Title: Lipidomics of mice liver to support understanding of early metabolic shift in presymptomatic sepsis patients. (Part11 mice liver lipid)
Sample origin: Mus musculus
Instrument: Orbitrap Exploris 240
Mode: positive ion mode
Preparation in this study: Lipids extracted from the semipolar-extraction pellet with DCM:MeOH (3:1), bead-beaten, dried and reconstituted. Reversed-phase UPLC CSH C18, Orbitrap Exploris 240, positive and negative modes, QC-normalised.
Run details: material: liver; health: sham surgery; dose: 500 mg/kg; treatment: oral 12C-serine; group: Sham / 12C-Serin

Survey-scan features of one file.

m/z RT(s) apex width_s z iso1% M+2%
355.070 430 6.9e5 6 1 29 -
359.029 430 6.2e5 6 1 25 -
299.062 430 4.8e5 8 - - -
651.145 430 3.8e5 5 - - -
628.195 430 3.8e5 21 - - -
297.083 430 3.1e5 5 - - -
730.244 430 3.0e5 9 1 74 -
749.215 430 2.8e5 5 - - -
865.231 430 4.2e5 5 - - -
438.379 430 3.0e5 9 - - -
729.236 430 2.8e5 6 - - -
734.516 430 2.6e5 5 - - -
836.199 431 1.3e6 9 1 80 79
760.200 432 3.7e6 6 1 73 60
792.552 432 2.8e6 7 - - -
770.511 432 1.8e6 7 1 38 -
300.145 432 4.9e5 24 - - -
888.512 432 4.2e5 4 - - -
872.538 432 1.1e6 3 1 53 -
910.219 432 4.4e5 5 - - -
909.544 433 1.7e6 7 - - -
930.610 434 1.5e6 10 - - -
925.513 434 8.1e5 5 - - -
932.622 434 8.0e5 3 - - -
793.561 435 3.1e6 12 1 62 -
1184.330 435 1.5e6 6 2 156 -
539.165 435 1.1e6 6 - - -
388.394 435 1.1e6 68 - - -
792.518 436 2.0e6 9 - - -
838.617 436 1.6e6 10 - - -
866.525 436 1.6e6 14 - - -
623.502 437 2.5e6 7 - - -
822.526 437 1.5e6 15 - - -
227.448 437 1.2e6 8 - - -
411.264 437 1.1e6 6 - - -
801.544 438 2.1e6 11 2 111 -
793.519 438 1.7e6 8 - - -
837.610 438 2.0e6 7 - - -
1183.299 438 1.5e6 10 2 143 -
1192.828 438 1.4e6 10 - - -
360.362 438 6.4e5 18 - - -
797.586 439 1.1e6 12 - - -
227.451 439 1.1e6 10 - - -
203.081 440 2.8e6 8 - - -
704.524 440 2.3e6 10 - - -
794.058 440 2.3e6 11 - - -
1185.344 440 2.0e6 10 - - -
410.761 440 2.0e6 8 - - -
821.530 440 3.9e6 14 - - -
793.024 440 2.4e6 8 - - -
802.550 440 2.1e6 8 - - -
802.473 440 1.9e6 10 - - -
1218.833 442 6.8e5 5 - - -
796.584 442 1.9e6 12 - - -
778.228 442 1.0e6 3 - - -
788.513 442 9.0e5 3 - - -
872.539 443 8.4e5 6 1 55 -
388.394 444 1.0e6 14 - - -
807.069 444 7.2e5 5 - - -
1196.815 444 5.9e5 5 - - -
815.052 445 7.5e5 3 - - -
731.537 445 4.8e5 6 - - -
966.528 445 4.5e5 3 - - -
823.535 445 4.4e5 4 - - -
224.128 445 9.6e5 11 - - -
817.559 445 8.1e5 8 2 86 -
938.532 445 4.4e5 3 - - -
1231.841 446 5.3e5 5 - - -
482.405 446 3.1e5 4 - - -
808.662 447 2.4e6 6 - - -
898.553 447 7.4e5 5 1 83 -
371.240 447 3.3e5 3 - - -
628.195 447 3.2e5 3 - - -
892.538 447 1.1e6 7 1 57 -
754.536 447 5.5e5 6 - - -
866.632 447 4.3e5 5 - - -
960.528 447 3.6e5 3 - - -
857.183 448 2.2e6 4 1 76 73
828.555 448 6.1e5 5 - - -
831.070 448 6.0e5 5 - - -
881.674 448 5.2e5 5 - - -
913.290 448 5.0e5 3 - - -
816.262 449 3.3e6 6 - - -
817.264 449 2.9e6 5 1 68 32
873.159 449 1.8e6 5 1 75 70
864.229 449 6.9e5 4 - - -
823.595 449 5.1e5 4 - - -
820.191 449 2.7e6 5 1 44 -
749.534 449 1.0e6 6 - - -
828.490 449 9.1e5 5 - - -
202.149 449 7.5e5 10 - - -
827.556 449 6.8e5 5 - - -
788.233 449 6.8e5 3 1 64 -
202.400 449 4.9e5 6 - - -
686.219 450 3.1e6 9 - - -
838.197 450 3.0e6 6 1 45 -
705.591 450 1.6e6 7 1 55 -
834.219 450 6.3e5 3 - - -
849.545 450 5.1e5 5 - - -
836.198 451 3.6e6 7 - - -
